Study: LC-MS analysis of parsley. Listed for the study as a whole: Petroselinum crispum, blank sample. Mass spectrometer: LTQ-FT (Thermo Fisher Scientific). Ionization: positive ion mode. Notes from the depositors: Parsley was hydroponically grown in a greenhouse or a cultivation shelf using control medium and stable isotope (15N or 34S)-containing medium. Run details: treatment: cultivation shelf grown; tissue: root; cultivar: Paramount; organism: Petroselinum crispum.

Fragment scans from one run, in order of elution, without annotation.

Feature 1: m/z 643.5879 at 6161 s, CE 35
strong (>30%): 585.6260 625.8439 626.6872 627.6077
medium (5-30%): 267.2981 289.1491 351.7422 363.3513 463.4123 464.2856 516.3608 532.3223 583.7025 586.4560 597.7897 598.6747 599.7289 600.5718 608.2386 608.9112 612.4175 616.3995

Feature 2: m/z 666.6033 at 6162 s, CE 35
strong (>30%): 648.8403
medium (5-30%): 336.2847 565.4452 569.7916 625.1236 643.5463 649.8647
weak (<5%): 311.1790 335.1530 337.2657 339.1823 389.1772 438.3339 439.2859 445.3979 455.6528 482.7722 502.5568 541.6728 563.6143 587.0654 609.7370

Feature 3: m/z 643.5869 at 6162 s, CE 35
strong (>30%): 585.5801 596.7710 625.0948 625.7581
medium (5-30%): 221.0460 286.9979 345.2619 414.8588 455.3638 481.3161 507.4688 514.7695 541.1108 543.5176 555.3441 569.3124 581.7241 584.3912 599.4808 607.5026 611.5532 626.7117

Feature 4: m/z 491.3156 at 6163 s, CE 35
strong (>30%): 353.1759 473.4728
medium (5-30%): 179.1203 238.8220 299.2445 319.2879 327.1808 333.3002 335.3561 375.4351 391.3606 393.3521 403.4294 417.4370 431.3828 432.8369 444.5371 445.4028 455.7610 459.4011 463.4380 472.4537

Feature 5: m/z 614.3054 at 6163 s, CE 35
strong (>30%): 595.4974 596.5193
medium (5-30%): 277.2599 361.0319 375.3966 425.4271 474.8336 491.4789 512.4800 515.5039 537.4049 539.3880 545.3813 553.3841 564.1928 567.5906 568.5712 571.6800 577.4828 585.6767 586.6192 597.4140

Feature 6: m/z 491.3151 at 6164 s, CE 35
strong (>30%): 403.3359 407.0826 433.4801 445.4038 463.4598 472.5760 473.5301
medium (5-30%): 253.0991 298.9954 325.2506 339.3495 351.2544 353.2981 357.2318 361.3448 389.4428 402.4526 419.7852 431.4063 444.4175 457.2499 459.4338

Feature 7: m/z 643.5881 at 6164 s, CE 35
strong (>30%): 585.5743 624.6657 625.6312 626.5004
medium (5-30%): 415.2167 432.9772 467.7344 478.5742 481.5142 523.5613 541.3979 569.3931 570.6002 584.2751 587.1663 596.8035 597.7858 598.8543 599.7825 607.2346 608.4395 611.2073

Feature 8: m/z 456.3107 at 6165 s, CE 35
strong (>30%): 297.1681 407.3482 423.3368 424.3798 437.4206 438.4746
medium (5-30%): 134.9856 203.0161 219.2061 229.0606 251.2474 289.2402 295.0730 357.3223 367.4100 393.4379 395.3203 396.3070 399.2880 410.3622 411.2640 439.2732

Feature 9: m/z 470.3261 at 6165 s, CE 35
strong (>30%): 297.1272 407.4033
medium (5-30%): 269.2340 279.2478 451.3454
weak (<5%): 189.0958 203.0585 205.1212 210.1169 216.9749 227.1860 237.2091 241.1207 251.1705 255.1371 328.3343 406.6847 424.3161 425.3506 438.3831 439.1975 452.4421

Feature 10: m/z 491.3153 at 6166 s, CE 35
strong (>30%): 433.4622 445.3196 473.5379
medium (5-30%): 238.1418 238.9651 268.7402 323.2571 327.2454 335.4163 341.2343 353.1263 391.4172 402.4084 403.3795 429.4094 430.4612 431.3497 432.4140 447.2911 449.4823 459.1638 463.5578

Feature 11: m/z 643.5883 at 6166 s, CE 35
strong (>30%): 585.7505 624.5638 625.4727 626.5560
medium (5-30%): 389.1920 413.2314 415.2648 432.9860 471.3755 531.5364 541.6898 546.4158 555.4944 566.3010 583.5347 584.6337 596.8965 597.5457 607.5217 614.8652 615.6672 639.7443

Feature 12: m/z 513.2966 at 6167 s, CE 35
strong (>30%): 379.3317 494.5662
medium (5-30%): 495.5350
weak (<5%): 181.1347 221.2030 233.2256 260.1575 285.2736 344.4196 413.4444 423.6506 425.4008 441.3208 455.3348 463.4791 466.4648 467.4995 468.3479 481.2690 485.3944 496.1646 498.4210

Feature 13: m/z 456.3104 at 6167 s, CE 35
strong (>30%): 297.1790 407.2617 423.3293 424.3509 437.3927 438.3732
medium (5-30%): 203.0754 219.2579 229.0573 251.2280 285.2593 286.2969 357.2903 358.3632 392.8073 399.4110 400.3430 410.3792 411.4516 425.3187 439.0215 440.5345

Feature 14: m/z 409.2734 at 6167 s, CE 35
strong (>30%): 391.3172
medium (5-30%): 243.2858 253.1868 349.3489 351.1657 363.4041 377.3475 380.2993 381.3597 390.4331
weak (<5%): 159.0971 191.1214 225.1308 227.2148 237.2046 239.1702 249.1595 277.2585 283.1765 299.3419 317.3401 333.3802

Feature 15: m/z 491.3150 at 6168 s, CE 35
strong (>30%): 473.3697 474.4947
medium (5-30%): 279.9110 341.3194 345.2814 348.7869 352.4296 379.6660 391.3974 392.4179 393.8011 403.2985 404.4682 407.7455 431.3924 432.3134 433.4395 443.1123 446.3314 448.2816 456.4813 475.4794

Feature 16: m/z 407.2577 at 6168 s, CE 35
strong (>30%): 379.3026 389.3409
medium (5-30%): 227.0732 229.1002 247.2368 253.1613 255.1892 265.2393 297.2441 299.2820 309.1420 313.2529 323.3073 351.2765 361.3504
weak (<5%): 161.1580 163.0309 211.1083 241.2446 333.2935 337.2347 371.3181

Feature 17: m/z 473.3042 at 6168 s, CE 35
strong (>30%): 413.2967
medium (5-30%): 149.0092 267.2167 309.2635 373.3262 375.3281 391.4062 417.2833 455.3518
weak (<5%): 241.1487 251.2737 269.1371 280.9956 307.2391 311.3070 323.1795 335.2669 349.1941 379.2077 389.4513 423.1881 441.0947

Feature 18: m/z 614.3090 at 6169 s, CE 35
strong (>30%): 567.5801 595.5340 596.6780
medium (5-30%): 283.2293 307.3818 323.1597 423.0966 425.2225 441.2711 456.2888 487.1696 499.3442 525.4477 539.4443 553.6424 555.4225 564.6412 568.7244 580.7645 581.6552 585.5433 597.4849

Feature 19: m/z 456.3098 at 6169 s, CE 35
strong (>30%): 407.3894 423.3159 424.3426 437.3328 438.4361
medium (5-30%): 202.0114 203.0014 219.0069 229.0841 230.2557 242.1937 251.1811 279.2071 285.1414 297.2145 382.1920 396.4328 406.7328 410.4632 414.3610 425.1837 439.3632

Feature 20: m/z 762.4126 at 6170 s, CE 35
strong (>30%): 391.7980 392.4078 461.4017 518.5145 610.4720 687.5488 744.5662
medium (5-30%): 225.1067 350.2332 364.2758 409.3806 443.4941 500.2452 517.6076 535.1543 536.4332 566.2910 592.4316 641.3165 659.5302 669.4455 743.5658

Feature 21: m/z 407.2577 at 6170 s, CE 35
strong (>30%): 379.2557 389.2738
medium (5-30%): 163.0837 227.1196 229.0716 247.2003 253.2241 255.1872 265.1280 297.2310 299.2391 313.3013 349.2177 351.3148 361.2472 371.3019
weak (<5%): 159.0897 161.1018 205.1617 225.1644 309.3162 333.2017

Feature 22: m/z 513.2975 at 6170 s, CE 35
strong (>30%): 379.2964 494.5266 495.4954
medium (5-30%): 425.4152 426.1648 439.1829 453.7714 455.4921 466.6697 467.3849 469.5074
weak (<5%): 225.0675 242.2410 266.9590 295.1690 301.0718 344.2975 391.3540 397.4790 421.4827 431.6550 451.3851

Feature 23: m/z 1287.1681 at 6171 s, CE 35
strong (>30%): 451.2225 713.4734 871.7522 987.7690 1004.6262 1017.1969 1023.4446 1071.3682 1144.3121 1269.9142
medium (5-30%): 782.2927 849.3777 873.3021 883.2213 921.7380 929.8810 974.7866 1143.7021 1199.9808 1207.7994 1244.2587 1280.9563

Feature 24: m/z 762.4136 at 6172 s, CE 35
strong (>30%): 392.2952 518.2694 610.4318 687.4506 744.6229
medium (5-30%): 225.2628 350.0781 364.4033 433.3258 443.3174 461.2858 500.4277 517.0609 535.2579 536.2772 544.3624 561.4359 584.5859 592.4583 659.4641 669.4319 743.7177

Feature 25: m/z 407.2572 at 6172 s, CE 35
strong (>30%): 379.2769 389.3435
medium (5-30%): 161.0675 227.1578 229.1985 253.2292 255.1950 265.2182 281.1268 297.2821 299.2355 313.2321 323.3373 349.3345 351.2487 361.4361 371.3906 388.4016
weak (<5%): 162.9912 241.2141 247.1244 249.0355

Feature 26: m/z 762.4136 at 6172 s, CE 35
strong (>30%): 392.2272 393.3400 518.4507 610.3895 687.3727 688.5205
medium (5-30%): 225.1173 350.2877 364.2491 433.3412 461.3654 462.3203 500.4032 501.4246 519.3792 535.3486 536.4871 592.4224 611.4787 669.2427 744.5303 745.5245

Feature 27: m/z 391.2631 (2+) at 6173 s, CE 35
strong (>30%): 239.1914 277.1880 279.2462 363.3122 373.3541
medium (5-30%): 145.1181 149.0485 185.2340 187.0992 213.2412 225.1966 237.2177 241.1197 251.1688 253.1533 257.1976 261.2047 265.2799 307.3358 335.1635 348.4324 355.3566

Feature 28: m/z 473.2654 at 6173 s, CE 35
strong (>30%): 413.3559
medium (5-30%): 412.5002 455.3855
weak (<5%): 149.0251 239.1127 267.1411 309.2869 323.2316 373.3994 375.3432 391.3047 411.3067 417.3744 423.1852 427.4893 437.3956 441.4721 454.4254

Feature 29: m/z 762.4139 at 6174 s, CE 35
strong (>30%): 392.2473 610.4465 687.5143 744.5430
medium (5-30%): 350.3586 364.4486 374.3561 409.4051 433.3112 443.2426 461.2602 500.4206 507.2374 517.4437 518.3782 535.3594 536.5628 544.6210 561.3693 592.3038 701.5692 743.3954

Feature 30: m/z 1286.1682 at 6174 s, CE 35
strong (>30%): 661.3252 668.7574 808.7219 817.6576 855.9430 863.0183 885.9275 900.8994 912.6039 944.7548 1083.3347 1096.7537 1126.9554 1150.9742 1212.1943 1227.3584 1240.6204 1243.2656 1251.1140 1264.6146 1267.5259 1269.0197

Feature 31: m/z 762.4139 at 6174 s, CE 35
strong (>30%): 392.2591 393.3834 518.4745 610.4346 611.4572 687.4970 688.5695 745.5770
medium (5-30%): 364.3638 419.2266 432.7538 433.3724 443.3757 461.2875 462.3153 500.5187 517.5076 519.4397 535.3676 536.3132 592.4765 744.5745

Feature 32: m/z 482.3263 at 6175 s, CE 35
strong (>30%): 391.4244 433.2252 464.4659
medium (5-30%): 207.1093 225.9863 365.3557 373.3469 390.7653 396.4190 408.0579 421.2440 422.4513 423.4767 424.4894 441.9385 449.5458 450.4083 451.3823 463.4054
weak (<5%): 336.9307 465.4441 467.3745

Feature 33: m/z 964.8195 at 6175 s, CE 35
strong (>30%): 625.5096 643.1171
medium (5-30%): 373.4039 429.3419 626.5291 642.1710 643.8430 647.5594 666.1186 825.7598 889.8906 946.3775 947.0131 948.1245
weak (<5%): 322.9825 678.9045 748.7753 763.0973 792.7475 841.4636 920.3087 928.2858

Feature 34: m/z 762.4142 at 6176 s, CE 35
strong (>30%): 392.2634 393.3259 518.5078 610.3754 687.5005 688.4412 744.4981 745.4791
medium (5-30%): 350.2833 364.4003 365.2438 433.4025 462.2607 500.1469 519.5151 535.5544 536.5056 537.4084 544.3242 592.5041 593.4540 611.4058

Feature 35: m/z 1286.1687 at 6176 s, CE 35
strong (>30%): 643.5481 770.1884 1071.7434 1106.8486 1227.0669 1250.4539 1268.8198
medium (5-30%): 579.7777 843.9662 938.8433 956.0231 1010.3029 1044.2253 1056.5594 1059.1079 1103.2109 1107.8568 1111.0481 1204.8242 1242.0876 1243.2046 1260.5024

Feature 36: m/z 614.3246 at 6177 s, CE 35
strong (>30%): 595.5067 596.5997
medium (5-30%): 307.2369 309.2240 423.2480 429.2701 431.3553 474.0328 499.5380 527.5746 553.4460 554.7934 555.6019 567.3807 568.5450 569.6033 577.7542 581.5272 583.6437 585.9425 597.6866 598.8117

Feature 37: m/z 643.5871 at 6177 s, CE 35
strong (>30%): 585.6226 586.5947 626.4071
medium (5-30%): 281.2538 350.1851 404.4042 411.3136 433.8777 457.5252 475.5671 504.6033 516.0384 517.9965 528.3727 540.5681 570.2344 583.0691 584.0994 597.8306 600.5891 625.4876 627.4529

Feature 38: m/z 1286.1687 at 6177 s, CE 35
strong (>30%): 447.4582 523.5603 607.3469 638.5459 687.7108 958.1617 976.8015 1078.7994 1080.0859 1091.3556 1095.3127 1098.2290 1105.6787 1108.1956 1170.3804 1185.5796 1202.1481 1228.4570 1244.4980 1269.8036 1272.3579
medium (5-30%): 1245.8032

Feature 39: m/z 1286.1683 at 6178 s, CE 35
strong (>30%): 530.1850 644.4982 1087.9313 1226.7842 1251.2715 1268.9734
medium (5-30%): 449.6701 548.4344 666.3740 674.5643 859.6705 938.4426 977.0087 1108.6423 1152.7789 1158.7446 1181.2732 1221.3145 1228.0924 1255.0334

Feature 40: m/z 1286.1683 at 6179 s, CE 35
strong (>30%): 425.4624 578.4132 599.6325 751.3672 831.5407 867.4843 931.6038 945.4917 958.5281 975.9382 1143.5402 1242.0649 1243.6731 1269.5708
medium (5-30%): 868.8420 937.5031 951.7428 956.2838 1008.4359 1213.9072 1227.1077

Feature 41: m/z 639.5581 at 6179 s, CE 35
strong (>30%): 371.4450 389.4274 406.8693 620.6413 621.5712
medium (5-30%): 356.3455 369.2647 387.0789 388.6803 507.4260 522.8160 545.6385 551.3203 553.4665 579.3956 581.6419 593.7918 595.5172 603.0886 603.7667 607.3141 608.3275

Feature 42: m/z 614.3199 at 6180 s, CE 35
strong (>30%): 555.3433 567.6004 585.4726 595.4658 596.5743 597.3839
medium (5-30%): 300.7557 307.3418 319.3043 371.3288 408.7004 413.1078 437.4337 451.2310 489.5688 525.2337 552.5019 553.6759 559.8218 568.5435 569.9932 577.3886

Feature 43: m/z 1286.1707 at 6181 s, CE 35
strong (>30%): 417.4786 487.4030 547.1144 701.8049 772.4758 943.6506 979.5631 980.9906 1029.5027 1039.2726 1051.8806 1074.7510 1096.1611 1138.2429 1139.3702 1166.1704 1201.1986 1209.6257 1228.1740 1241.6222 1242.2716 1268.2468

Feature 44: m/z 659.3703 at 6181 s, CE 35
strong (>30%): 437.3365 449.5040 465.2366 530.4849 640.7217 641.5472
medium (5-30%): 227.0562 313.3858 408.4305 422.3265 428.3230 453.3218 540.8624 570.3967 571.4301 599.6400 601.3819 613.7294 623.6335 630.9946 636.1167 642.3513

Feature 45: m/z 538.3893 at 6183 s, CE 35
strong (>30%): 282.3471 299.3246 519.5983 520.5650
medium (5-30%): 206.1302 295.3110 326.3159 426.5059 440.3081 450.5341 466.2354 476.4901 488.5469 492.5440 495.3307 502.5984 503.5843 506.3859 509.8020 510.4724 521.7350 528.7108

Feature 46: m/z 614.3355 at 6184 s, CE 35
strong (>30%): 555.3931 595.5352 596.4395
medium (5-30%): 282.1586 283.1756 311.3889 313.2618 331.1254 361.1868 447.4333 465.5255 499.3565 525.6796 539.4282 552.8306 553.6324 567.6945 568.6127 570.9681 583.5680 584.6514 585.5399

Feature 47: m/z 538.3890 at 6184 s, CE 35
strong (>30%): 299.3344 510.2022 519.5135 520.5667
medium (5-30%): 284.3184 319.1005 341.4086 380.7040 407.3298 408.3048 411.8229 423.2162 425.4796 435.2686 436.8045 480.4022 487.2221 495.3087 501.4996 503.4003 521.4724 529.1099

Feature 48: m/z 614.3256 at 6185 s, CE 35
strong (>30%): 567.5872 595.4586 596.3991
medium (5-30%): 261.1346 313.2681 328.7853 339.2499 369.3326 376.3633 379.3496 443.3089 469.4053 473.3915 483.4753 488.3087 509.4072 539.4889 545.5668 555.5962 569.5616 583.4555 586.6429

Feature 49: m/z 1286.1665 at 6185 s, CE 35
strong (>30%): 406.2812 487.5628 551.8397 675.7772 710.3790 869.6658 885.9341 939.5499 1036.9866 1063.3599 1070.3206 1095.0874 1114.1938 1117.7736 1180.1854 1211.9734 1228.3680 1233.2251 1267.8149
medium (5-30%): 701.0745 1062.3236 1244.3113

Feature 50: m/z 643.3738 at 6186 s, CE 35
strong (>30%): 413.3661 585.6523 624.5668 625.4944 626.5810
medium (5-30%): 348.3007 415.2365 429.3199 477.2838 513.8287 514.6249 541.8091 553.5312 555.4540 582.7889 583.5304 593.2029 598.5554 599.7324 611.1948 614.8233 634.0505

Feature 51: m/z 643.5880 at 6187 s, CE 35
strong (>30%): 413.2903 585.6981 624.6503 625.6337 626.5245
medium (5-30%): 235.0849 372.1245 449.2758 457.1932 477.3218 497.3242 499.3344 513.7881 514.4745 543.6642 583.3860 584.7827 593.3866 597.5190 598.6793 599.4112 601.4807

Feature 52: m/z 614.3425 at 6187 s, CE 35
strong (>30%): 567.4211 568.6280 595.4808 596.5918
medium (5-30%): 339.2864 371.2275 379.4043 441.3586 444.5421 488.6864 497.2203 499.4393 509.3963 525.3211 541.6698 551.7203 553.4597 555.3921 557.6055 569.5290 583.5620 597.4346

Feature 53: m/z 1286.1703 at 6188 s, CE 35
strong (>30%): 501.3297 698.5400 710.7430 730.7675 821.7793 915.0790 947.6724 954.7314 984.2031 985.7695 999.9020 1027.9731 1129.6586 1226.3044 1242.4932 1267.9119
medium (5-30%): 779.6585 870.2056 917.3265 986.8276 991.8849 1268.7806

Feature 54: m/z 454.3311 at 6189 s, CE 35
strong (>30%): 423.3385
medium (5-30%): 391.3791
weak (<5%): 363.3470 435.3482

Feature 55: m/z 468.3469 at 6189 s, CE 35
strong (>30%): 423.3914
medium (5-30%): 391.3152
weak (<5%): 335.2838 363.3137 449.4078 450.5071

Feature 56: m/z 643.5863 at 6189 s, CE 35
strong (>30%): 555.4942 585.7951 624.9043 625.6295 626.7827
medium (5-30%): 355.2736 374.3750 397.4393 413.3899 416.4759 476.4524 477.3398 499.4727 527.5087 583.6162 584.9235 597.0167 597.7038 598.7367 599.6158 600.8799 609.2429

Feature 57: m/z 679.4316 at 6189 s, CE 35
strong (>30%): 437.3049
medium (5-30%): 318.3088 551.5320 577.5720 660.7889 661.5686 662.4557
weak (<5%): 321.2017 330.3315 347.1464 392.4187 397.7029 405.3881 420.4721 430.1925 431.3521 466.5376 514.4412 533.5078 550.5395 647.1977 647.8123

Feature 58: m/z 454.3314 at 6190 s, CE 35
strong (>30%): 423.3445
medium (5-30%): 391.2817

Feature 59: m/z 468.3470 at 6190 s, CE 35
strong (>30%): 423.3808
medium (5-30%): 391.3075
weak (<5%): 229.1823 363.3499 449.3486

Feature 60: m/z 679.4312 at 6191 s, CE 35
strong (>30%): 437.3494
medium (5-30%): 405.4747 420.3117 466.5632 551.5883 577.6746 623.3504 660.6661 661.5379 662.4835
weak (<5%): 321.2584 335.3273 388.2012 432.4628 449.4584 482.6879 505.4921 516.4005 549.3778 619.6724 633.4010 642.6060
